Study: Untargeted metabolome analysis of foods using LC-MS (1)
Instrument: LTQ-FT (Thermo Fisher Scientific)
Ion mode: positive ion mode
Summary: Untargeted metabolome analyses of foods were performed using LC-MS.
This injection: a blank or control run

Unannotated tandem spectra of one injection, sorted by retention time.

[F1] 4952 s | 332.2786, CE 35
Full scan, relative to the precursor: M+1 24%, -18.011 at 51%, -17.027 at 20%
126.9211 (0.05)
140.8170 (0.04)
147.1454 (0.08)
153.9177 (0.08)
159.0297 (0.08)
168.9991 (0.09)
185.1763 (0.08)
190.8100 (0.11)
197.1615 (0.08)
199.1200 (0.08)
207.0418 (0.11)
211.1799 (0.14)
217.2425 (0.05)
221.0042 (0.09)
222.9486 (0.14)
242.1964 (0.07)
257.9489 (0.07)
263.9744 (0.12)
266.9677 (0.14)
282.9149 (0.45)
286.0265 (0.04)
288.9785 (0.12)
290.9921 (0.08)
301.3376 (0.18)
303.2095 (0.10)
308.8203 (0.05)
314.0575 (1.00)
314.8727 (0.39)

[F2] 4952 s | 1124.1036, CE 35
482.5369 (0.40)
879.9314 (0.13)
992.4189 (0.14)
1066.3110 (1.00)
1105.0715 (0.22)

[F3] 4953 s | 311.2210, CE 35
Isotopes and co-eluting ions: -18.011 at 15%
155.0035 (0.02)
183.0462 (0.04)
225.1258 (0.02)
239.1082 (0.03)
251.3097 (0.02)
253.1608 (0.06)
267.0409 (0.03)
275.2654 (0.15)
293.2147 (1.00)

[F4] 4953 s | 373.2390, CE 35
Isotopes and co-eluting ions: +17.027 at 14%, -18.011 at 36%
147.1046 (0.03)
156.8677 (0.05)
161.0803 (0.03)
170.7874 (0.05)
173.2201 (0.06)
175.0469 (0.03)
183.0272 (0.03)
188.9702 (0.03)
195.2240 (0.08)
223.0499 (0.03)
224.9931 (0.03)
244.2038 (0.03)
265.1289 (0.22)
273.1382 (0.04)
279.2987 (0.46)
281.1938 (0.18)
283.2493 (0.03)
284.9242 (0.04)
309.7732 (0.03)
311.2806 (0.10)
317.1014 (0.03)
324.0419 (0.05)
329.2899 (0.08)
334.3455 (0.07)
337.3947 (0.11)
355.1599 (1.00)
356.1742 (0.10)
364.3949 (0.09)

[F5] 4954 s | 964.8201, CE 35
677.2159 (0.87)
706.6796 (0.35)
904.4720 (0.51)
911.9603 (1.00)
918.8472 (0.91)

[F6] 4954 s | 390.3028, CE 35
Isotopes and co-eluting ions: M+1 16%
341.2386 (1.00)
355.1759 (0.03)
359.0296 (0.05)

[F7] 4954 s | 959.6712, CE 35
371.7316 (0.14)
644.9394 (1.00)
727.2236 (0.33)
803.2932 (0.12)
892.0758 (0.96)
941.9600 (0.48)

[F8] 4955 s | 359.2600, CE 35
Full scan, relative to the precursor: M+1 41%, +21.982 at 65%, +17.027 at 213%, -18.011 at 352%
233.2663 (0.03)
247.2938 (0.09)
251.1351 (0.25)
265.2580 (0.09)
301.2441 (0.03)
315.3791 (0.06)
323.2588 (0.05)
341.2506 (1.00)
342.0749 (0.04)

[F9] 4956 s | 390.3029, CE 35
323.3270 (0.03)
341.3568 (1.00)
355.2033 (0.04)
359.1466 (0.09)
372.1685 (0.03)

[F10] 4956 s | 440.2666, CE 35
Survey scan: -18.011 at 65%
157.0635 (0.07)
170.0865 (0.08)
198.9261 (0.20)
202.9759 (0.69)
207.0388 (0.10)
211.1300 (0.16)
225.2874 (0.08)
257.8736 (0.12)
263.2879 (0.26)
267.1507 (0.16)
277.1437 (0.09)
289.2343 (0.06)
295.3383 (0.40)
299.2225 (0.20)
326.1461 (0.18)
327.2969 (0.18)
346.1520 (0.37)
353.0672 (0.08)
362.9276 (0.15)
391.3446 (0.10)
394.2010 (0.38)
399.1588 (0.07)
405.3623 (0.22)
407.9258 (0.06)
412.6812 (0.12)
421.2213 (0.36)
422.1792 (1.00)
423.2582 (0.14)

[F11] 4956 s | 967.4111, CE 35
300.8452 (1.00)
677.3259 (0.63)
762.5851 (0.08)
793.3707 (0.27)
842.1099 (0.17)
865.8488 (0.24)
868.6608 (0.32)
935.4435 (1.00)
950.8560 (0.58)
967.4097 (0.30)

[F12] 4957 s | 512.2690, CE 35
191.0944 (0.36)
267.1103 (0.81)
326.2261 (0.56)
327.1572 (0.92)
338.0772 (0.24)
339.2371 (0.25)
367.2253 (0.31)
369.4031 (1.00)
381.0423 (0.57)
391.3621 (0.62)
398.0743 (0.22)
402.7899 (0.19)
416.2676 (0.28)
427.7935 (0.45)
434.6653 (0.38)
437.0897 (0.20)
442.5219 (0.18)
451.2977 (0.47)
454.8323 (0.17)
466.1945 (0.35)
467.4608 (0.26)
471.1293 (0.65)
485.1337 (0.21)
493.3266 (0.60)
494.2271 (0.85)
494.9522 (0.72)
497.1812 (0.32)
502.9879 (0.41)

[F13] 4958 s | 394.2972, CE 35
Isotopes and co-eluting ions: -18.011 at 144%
136.0145 (0.09)
165.1584 (0.23)
169.1055 (0.28)
230.0425 (0.57)
239.0406 (0.38)
242.2427 (0.22)
243.1185 (0.13)
262.7226 (0.09)
323.2669 (0.12)
328.7433 (0.16)
336.1329 (0.14)
341.4245 (1.00)
346.2968 (0.34)
348.3605 (0.29)
359.4175 (0.16)
360.2456 (0.06)
362.1383 (0.41)
375.0984 (0.09)
376.3730 (0.65)
377.3386 (0.65)

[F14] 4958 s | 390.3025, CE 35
341.2930 (1.00)
355.3423 (0.04)
358.9272 (0.09)
372.3923 (0.02)

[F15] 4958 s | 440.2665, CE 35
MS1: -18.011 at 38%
157.1116 (0.16)
159.0121 (0.16)
163.1633 (0.20)
179.0188 (0.09)
202.1331 (0.09)
223.0819 (0.20)
236.8580 (0.12)
261.3072 (0.18)
273.8075 (0.15)
301.1823 (0.11)
316.8443 (0.20)
325.0239 (0.14)
329.3648 (0.15)
342.2420 (0.16)
343.1840 (0.07)
350.3845 (0.27)
358.3915 (0.42)
362.7474 (0.12)
386.2779 (0.29)
389.2680 (0.14)
391.3403 (0.32)
394.1655 (0.17)
399.2642 (0.15)
404.3837 (0.99)
405.2387 (0.08)
413.4617 (0.27)
421.7604 (1.00)
422.4925 (0.24)

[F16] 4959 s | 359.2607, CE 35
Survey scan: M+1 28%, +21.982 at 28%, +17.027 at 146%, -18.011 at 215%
265.3298 (0.09)
289.6973 (0.02)
313.3269 (0.03)
315.3593 (0.02)
327.8940 (0.02)
341.2779 (1.00)

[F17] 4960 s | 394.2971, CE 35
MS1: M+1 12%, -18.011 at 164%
121.0396 (0.05)
172.9068 (0.07)
198.0344 (0.10)
211.0759 (0.06)
227.1754 (0.14)
229.2720 (0.05)
242.9147 (0.05)
257.1712 (0.09)
258.0473 (0.05)
264.2178 (0.19)
271.1574 (0.31)
285.1308 (0.19)
288.2594 (0.23)
291.2704 (0.10)
295.9059 (0.05)
297.9148 (0.11)
314.8435 (0.08)
323.0924 (0.12)
327.1234 (0.07)
332.3497 (0.17)
341.1923 (1.00)
345.2052 (0.15)
348.9572 (0.11)
349.7058 (0.09)
358.8420 (0.16)
375.7143 (0.40)
377.4002 (0.32)
379.8564 (0.05)

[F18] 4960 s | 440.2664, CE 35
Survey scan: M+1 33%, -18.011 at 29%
172.9879 (0.05)
180.8026 (0.07)
190.9441 (0.05)
213.2141 (0.04)
217.2718 (0.05)
261.0917 (0.06)
266.9453 (0.03)
281.2878 (0.03)
284.2748 (0.06)
297.2558 (0.06)
313.1136 (0.05)
331.2968 (0.03)
333.3410 (0.06)
341.2244 (0.03)
345.3695 (0.05)
346.2513 (0.04)
353.1895 (0.08)
366.0115 (0.07)
375.4175 (0.07)
386.9363 (0.04)
391.1556 (0.11)
394.3715 (0.13)
396.1805 (0.07)
405.4828 (0.23)
411.9431 (0.09)
422.1440 (1.00)
423.2729 (0.22)
425.6987 (0.03)

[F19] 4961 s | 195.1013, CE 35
149.0241 (0.02)
166.9772 (1.00)

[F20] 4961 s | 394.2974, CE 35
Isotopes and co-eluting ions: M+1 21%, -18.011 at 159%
181.1887 (0.33)
201.1581 (0.40)
281.0363 (0.39)
297.2662 (0.11)
300.1562 (0.15)
308.9932 (0.14)
341.2354 (1.00)
359.3804 (0.13)
366.2926 (0.30)
376.4638 (0.80)

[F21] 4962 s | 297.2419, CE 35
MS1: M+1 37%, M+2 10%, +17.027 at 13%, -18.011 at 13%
183.0390 (0.03)
197.0874 (0.06)
219.1624 (0.03)
237.2616 (0.02)
239.2063 (0.08)
261.2225 (0.05)
279.1772 (1.00)
281.1105 (0.11)

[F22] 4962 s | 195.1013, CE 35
137.9640 (0.03)
149.0825 (0.03)
167.0048 (1.00)

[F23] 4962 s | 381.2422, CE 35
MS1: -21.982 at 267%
191.2061 (0.04)
195.0735 (0.03)
221.2285 (0.04)
265.0623 (0.09)
282.1209 (0.02)
293.2278 (0.05)
297.7014 (0.06)
305.2516 (0.02)
323.0843 (0.02)
325.3006 (0.02)
339.2531 (0.02)
340.0578 (0.05)
340.8875 (0.04)
363.2789 (1.00)

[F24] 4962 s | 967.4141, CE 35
618.9387 (0.45)
775.3157 (0.78)
862.3689 (0.91)
944.0339 (1.00)

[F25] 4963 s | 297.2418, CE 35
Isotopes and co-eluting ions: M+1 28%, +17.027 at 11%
139.1367 (0.03)
183.0526 (0.03)
197.1084 (0.04)
211.1500 (0.03)
221.1221 (0.03)
225.1898 (0.02)
233.1806 (0.04)
237.2448 (0.04)
239.1145 (0.10)
243.2586 (0.02)
251.1487 (0.04)
255.2071 (0.02)
257.0905 (0.02)
261.3143 (0.08)
279.2074 (1.00)
281.2039 (0.06)

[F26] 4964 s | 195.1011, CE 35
149.1013 (0.02)
167.0177 (1.00)

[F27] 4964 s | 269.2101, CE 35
123.0172 (0.02)
135.1140 (0.05)
139.0135 (0.02)
149.0600 (0.04)
151.0315 (0.03)
155.0051 (0.03)
168.9927 (0.15)
173.1036 (0.03)
183.0659 (0.06)
187.1500 (0.06)
195.0948 (0.03)
204.9710 (0.02)
209.1724 (0.19)
211.0892 (0.06)
213.1469 (0.04)
215.1740 (0.04)
223.1008 (0.07)
227.2270 (0.06)
233.0998 (0.08)
251.2373 (1.00)

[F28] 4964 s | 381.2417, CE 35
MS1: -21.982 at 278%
265.2478 (0.03)
293.1612 (0.04)
295.2799 (0.03)
325.2739 (0.03)
334.3667 (0.03)
335.3154 (0.04)
340.1894 (0.05)
345.3872 (0.05)
358.6712 (0.04)
363.2555 (1.00)
363.9659 (0.06)

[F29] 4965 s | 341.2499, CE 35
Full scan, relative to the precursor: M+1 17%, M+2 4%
247.1507 (0.04)
293.1395 (0.07)
311.0320 (0.02)
323.2990 (0.34)
324.2731 (1.00)
325.3264 (0.03)

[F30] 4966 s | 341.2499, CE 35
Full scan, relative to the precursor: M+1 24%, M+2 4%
247.2478 (0.03)
307.3218 (0.04)
325.2183 (1.00)

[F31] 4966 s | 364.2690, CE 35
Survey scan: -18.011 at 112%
108.9827 (0.23)
124.9504 (0.42)
126.8704 (0.81)
135.1221 (0.52)
147.0591 (0.57)
151.1175 (0.21)
154.9626 (0.52)
170.8757 (0.39)
177.1119 (0.59)
189.1983 (0.25)
196.0015 (0.26)
229.1739 (0.47)
258.1335 (0.28)
276.1396 (0.36)
288.9987 (0.38)
297.2226 (0.51)
305.2638 (0.26)
312.1389 (0.30)
312.8558 (0.93)
323.1280 (0.46)
327.9243 (0.57)
329.0280 (0.94)
330.3536 (0.21)
334.8274 (0.38)
336.9778 (0.37)
346.1441 (1.00)
347.3922 (0.93)
355.1790 (0.39)

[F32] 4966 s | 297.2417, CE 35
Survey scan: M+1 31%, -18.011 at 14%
123.0794 (0.02)
197.0010 (0.04)
211.1460 (0.03)
237.1172 (0.04)
239.2711 (0.08)
251.2607 (0.03)
255.1317 (0.03)
279.1837 (1.00)
281.1856 (0.04)

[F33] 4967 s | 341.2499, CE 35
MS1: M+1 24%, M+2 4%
144.8097 (0.03)
160.9588 (0.02)
189.9691 (0.04)
248.2164 (0.08)
293.1230 (0.12)
311.2242 (0.07)
323.3587 (0.10)
324.3304 (1.00)

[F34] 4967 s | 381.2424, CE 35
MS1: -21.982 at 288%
255.1633 (0.03)
293.2088 (0.07)
321.1541 (0.04)
324.1399 (0.02)
330.2899 (0.06)
336.2286 (0.03)
340.1246 (0.03)
360.6501 (0.04)
363.3783 (1.00)
364.2768 (0.16)
372.0891 (0.09)

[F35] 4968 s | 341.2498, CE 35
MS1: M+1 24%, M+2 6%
299.3082 (0.02)
305.2657 (0.03)
323.2697 (1.00)
323.9216 (0.02)

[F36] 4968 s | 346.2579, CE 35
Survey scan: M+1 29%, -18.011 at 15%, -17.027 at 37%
126.9903 (0.16)
141.0379 (0.09)
168.9989 (0.14)
183.0731 (0.15)
187.2175 (0.09)
191.0968 (0.07)
193.0960 (0.12)
197.0938 (0.17)
211.2700 (0.09)
221.2486 (0.07)
223.0460 (0.11)
235.2030 (0.12)
237.0663 (0.14)
238.9438 (0.17)
245.1936 (0.08)
253.1472 (0.11)
268.9456 (0.08)
272.2375 (0.07)
275.2148 (0.34)
279.0899 (0.19)
293.2354 (0.44)
300.2545 (0.07)
310.3191 (0.58)
311.0602 (0.19)
315.0345 (0.13)
323.1494 (0.07)
328.2358 (1.00)
328.8851 (0.74)

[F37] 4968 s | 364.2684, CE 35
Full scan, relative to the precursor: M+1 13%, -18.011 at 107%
115.0039 (0.21)
123.0770 (0.11)
133.1397 (0.07)
137.0262 (0.13)
159.1672 (0.12)
177.1257 (0.11)
190.0240 (0.08)
195.2063 (0.13)
225.1717 (0.13)
233.1599 (0.06)
237.1787 (0.07)
247.1540 (0.08)
258.8898 (0.18)
262.2221 (0.08)
264.1060 (0.06)
265.9068 (0.06)
281.3073 (0.12)
297.2024 (0.24)
307.1401 (0.10)
315.0436 (0.16)
319.7607 (0.18)
323.0773 (0.12)
329.0833 (0.11)
335.3799 (0.12)
346.0641 (1.00)
347.0835 (0.30)
351.3959 (0.08)
355.0883 (0.09)

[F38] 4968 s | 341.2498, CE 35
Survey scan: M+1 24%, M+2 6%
307.1300 (0.04)
325.2276 (1.00)

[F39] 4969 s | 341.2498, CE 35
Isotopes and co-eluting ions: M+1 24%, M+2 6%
248.2375 (0.03)
293.1995 (0.06)
301.0046 (0.03)
311.0355 (0.04)
323.2346 (0.16)
324.2880 (1.00)

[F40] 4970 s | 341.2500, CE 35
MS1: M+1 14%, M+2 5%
135.0905 (0.02)
217.1333 (0.02)
247.2797 (0.04)
305.2758 (0.02)
323.2695 (1.00)

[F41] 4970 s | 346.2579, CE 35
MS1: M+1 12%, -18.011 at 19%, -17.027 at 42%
105.0911 (0.10)
112.9897 (0.12)
147.1754 (0.07)
149.0783 (0.09)
155.0336 (0.11)
167.0413 (0.23)
168.8792 (0.08)
172.9938 (0.08)
179.1135 (0.13)
195.0317 (0.11)
197.0229 (0.07)
198.9451 (0.07)
211.0753 (0.26)
213.0951 (0.15)
225.1252 (0.09)
235.1589 (0.12)
253.1785 (0.26)
275.0847 (0.45)
279.1227 (0.50)
293.2968 (0.47)
307.3140 (0.08)
310.2640 (0.33)
311.0455 (0.13)
315.1152 (0.31)
318.2384 (0.20)
327.0975 (0.15)
328.1337 (1.00)
329.0730 (0.58)

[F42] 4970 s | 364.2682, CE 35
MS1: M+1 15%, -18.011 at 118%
114.8501 (0.05)
123.0332 (0.03)
132.9567 (0.02)
134.9650 (0.05)
137.0365 (0.09)
140.9049 (0.03)
157.0098 (0.06)
164.9887 (0.06)
167.0974 (0.04)
185.2202 (0.03)
195.1892 (0.03)
211.1858 (0.03)
234.2724 (0.02)
234.9630 (0.07)
237.1311 (0.03)
261.9127 (0.02)
276.7151 (0.03)
281.1324 (0.04)
293.1989 (0.07)
295.0512 (0.13)
304.2472 (0.05)
306.1055 (0.03)
307.3234 (0.02)
314.9848 (0.03)
318.8762 (0.02)
329.2842 (0.05)
346.0056 (1.00)

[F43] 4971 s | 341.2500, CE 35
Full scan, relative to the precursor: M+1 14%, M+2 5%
247.2245 (0.02)
307.3109 (0.05)
325.1867 (1.00)

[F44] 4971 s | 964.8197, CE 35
322.8769 (0.38)
563.2290 (0.07)
644.0351 (0.14)
645.2042 (0.18)
867.2776 (1.00)
869.7532 (0.28)
911.2419 (0.34)
929.3533 (0.52)
947.1277 (0.20)
955.3495 (0.43)

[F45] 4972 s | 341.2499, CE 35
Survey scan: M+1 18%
245.1867 (0.02)
305.2401 (0.03)
323.3358 (1.00)

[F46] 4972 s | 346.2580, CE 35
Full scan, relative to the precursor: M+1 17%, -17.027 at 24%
121.1036 (0.06)
138.8951 (0.06)
141.0973 (0.09)
153.1566 (0.09)
180.9222 (0.08)
183.1149 (0.08)
184.9272 (0.05)
203.1438 (0.11)
213.0740 (0.11)
223.1422 (0.13)
235.2090 (0.23)
251.3107 (0.17)
253.2166 (0.26)
259.2116 (0.07)
261.2055 (0.19)
269.0773 (0.14)
275.2330 (0.31)
279.3334 (0.42)
289.9716 (0.07)
293.1671 (0.19)
297.1398 (0.09)
300.0027 (0.07)
305.0652 (0.10)
309.8376 (0.36)
310.6679 (0.33)
315.2551 (0.07)
328.0519 (0.89)
329.1112 (1.00)

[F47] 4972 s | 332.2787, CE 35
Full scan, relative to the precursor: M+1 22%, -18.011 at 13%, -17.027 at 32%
130.9838 (0.22)
162.9380 (0.15)
183.0651 (0.28)
253.1029 (0.29)
279.0040 (0.12)
288.6965 (1.00)
305.1208 (0.19)
314.1139 (0.51)
314.9698 (0.28)

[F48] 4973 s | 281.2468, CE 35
104.9291 (0.03)
108.9577 (0.04)
111.0048 (0.08)
125.0424 (0.05)
135.0590 (0.06)
137.0910 (0.08)
147.1850 (0.04)
151.0023 (0.07)
171.1598 (0.07)
174.7969 (0.18)
185.1978 (0.04)
189.1802 (0.09)
196.8802 (0.07)
199.1410 (0.10)
203.1960 (0.08)
205.0515 (0.16)
206.8653 (0.22)
223.0348 (0.08)
225.1925 (0.14)
227.2339 (0.08)
234.9859 (0.05)
239.2850 (0.10)
245.1334 (0.45)
250.0957 (0.07)
250.9690 (0.11)
253.2610 (0.10)
263.1425 (1.00)
264.2513 (0.04)

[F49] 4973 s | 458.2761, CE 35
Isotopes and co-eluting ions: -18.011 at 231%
128.9756 (0.09)
179.1377 (0.03)
187.1506 (0.04)
199.0969 (0.07)
201.9459 (0.05)
209.2683 (0.12)
230.0281 (0.09)
242.1262 (0.12)
245.0881 (0.08)
249.0326 (0.04)
255.1676 (0.09)
275.2376 (0.08)
296.1934 (0.08)
311.1909 (0.09)
330.1579 (0.03)
362.2195 (0.08)
367.1110 (0.04)
370.1808 (0.04)
394.1704 (0.10)
395.1090 (0.35)
409.2524 (0.31)
412.3084 (0.35)
416.9850 (0.08)
422.0898 (0.05)
427.4364 (0.17)
431.2434 (0.09)
440.1189 (1.00)
441.1986 (0.27)

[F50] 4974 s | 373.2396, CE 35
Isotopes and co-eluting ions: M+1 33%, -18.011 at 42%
110.9757 (0.02)
114.9247 (0.02)
143.0387 (0.02)
169.0352 (0.05)
172.9640 (0.02)
174.9394 (0.05)
187.1460 (0.04)
199.1502 (0.02)
209.2156 (0.02)
224.2372 (0.03)
225.1215 (0.03)
229.0765 (0.04)
239.2780 (0.04)
261.1599 (0.03)
265.2270 (0.07)
279.3125 (0.39)
281.3134 (0.19)
311.0274 (0.03)
322.9026 (0.02)
332.2645 (0.04)
337.2194 (0.11)
341.7846 (0.04)
355.1979 (1.00)
356.2383 (0.08)
363.7125 (0.08)

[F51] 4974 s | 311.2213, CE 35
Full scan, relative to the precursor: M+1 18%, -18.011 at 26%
169.0335 (0.03)
182.9833 (0.02)
194.9173 (0.04)
211.2462 (0.03)
251.0859 (0.04)
253.1259 (0.04)
275.2994 (0.13)
293.1350 (1.00)
